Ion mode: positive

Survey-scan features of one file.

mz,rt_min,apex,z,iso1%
307.905,1.79,3.1e3,-,-
195.967,1.79,4.7e3,-,-
241.979,1.79,3.5e3,-,-
126.994,1.80,4.6e3,-,-
236.995,1.80,3.9e3,-,-
410.168,1.81,1.2e4,-,-
432.146,1.81,3.7e3,-,-
163.061,1.81,2.8e3,-,-
255.942,1.81,9.0e3,-,-
257.979,1.81,6.2e3,-,-
176.556,1.81,4.4e3,-,-
145.003,1.81,3.8e3,-,-
218.974,1.82,4.5e3,-,-
167.549,1.82,3.4e3,-,-
304.138,1.82,6.3e3,-,-
305.147,1.82,3.1e3,1,21
209.090,1.83,3.2e3,-,-
123.041,1.83,8.3e3,-,-
192.066,1.83,7.3e3,-,-
129.979,1.83,4.1e3,-,-
146.060,1.83,4.0e3,-,-
216.086,1.83,3.4e3,-,-
255.010,1.83,3.2e3,-,-
174.052,1.83,2.9e3,-,-
272.933,1.84,5.9e3,-,-
160.987,1.85,1.5e4,-,-
184.002,1.85,7.2e3,-,-
257.975,1.85,7.1e3,-,-
112.978,1.85,6.8e3,-,-
70.013,1.85,4.8e3,-,-
142.976,1.86,1.9e4,-,-
185.023,1.86,6.7e3,-,-
202.013,1.86,4.7e3,-,-
167.013,1.86,1.0e4,-,-
139.018,1.87,7.7e3,-,-
136.062,1.87,4.9e3,-,-
82.014,1.87,4.2e3,-,-
124.086,1.87,3.7e3,-,-
271.916,1.87,2.7e3,-,-
209.128,1.87,2.7e3,-,-
339.090,1.87,7.3e3,-,-
213.104,1.87,4.6e3,-,-
247.167,1.87,4.1e3,-,-
291.068,1.87,3.2e3,-,-
263.068,1.89,8.4e3,1,15
166.319,1.89,4.1e3,-,-
352.001,1.89,3.9e3,-,-
233.552,1.89,3.9e3,-,-
453.065,1.89,1.4e4,1,23
333.990,1.89,1.3e4,1,13
266.010,1.89,6.0e3,-,-
107.049,1.89,5.4e3,-,-
580.127,1.89,4.2e3,-,-
567.154,1.89,3.3e3,2,78
576.134,1.89,2.9e3,-,-
336.025,1.89,2.8e3,-,-
564.149,1.90,1.7e4,2,62
188.068,1.90,1.7e4,1,11
518.212,1.90,1.6e4,1,40
556.167,1.90,1.5e4,2,38
470.626,1.90,1.5e4,2,55
467.080,1.90,1.5e4,1,20
286.574,1.90,1.4e4,-,-
759.194,1.90,1.2e4,1,34
572.639,1.90,1.1e4,1,15
462.635,1.90,1.1e4,2,62
564.650,1.90,1.0e4,2,56
380.095,1.90,9.2e3,2,72
353.134,1.90,8.4e3,1,32
210.051,1.90,7.3e3,-,-
222.043,1.90,6.7e3,-,-
575.145,1.90,6.4e3,2,50
743.219,1.90,5.7e3,-,-
399.138,1.90,5.7e3,1,33
505.027,1.90,5.3e3,1,21
580.119,1.90,4.7e3,2,62
665.666,1.90,4.7e3,2,84
328.548,1.90,4.5e3,2,57
670.103,1.90,4.5e3,1,27
602.164,1.90,4.5e3,1,47
549.156,1.90,4.1e3,1,53
657.678,1.90,4.1e3,2,85
708.056,1.90,4.1e3,1,33
478.609,1.90,3.9e3,-,-
387.124,1.90,3.9e3,-,-
756.186,1.90,3.6e3,2,84
407.067,1.90,3.5e3,-,-
373.101,1.90,3.5e3,-,-
481.615,1.90,3.5e3,2,50
451.098,1.90,3.4e3,-,-
553.164,1.90,3.3e3,-,-
375.117,1.90,3.3e3,-,-
578.154,1.90,3.3e3,-,-
489.060,1.90,3.2e3,-,-
320.559,1.90,3.1e3,2,48
940.231,1.90,3.1e3,1,47
122.928,1.90,3.1e3,-,-
455.093,1.90,2.9e3,-,-
753.185,1.90,2.7e3,-,-
545.173,1.90,2.7e3,2,85
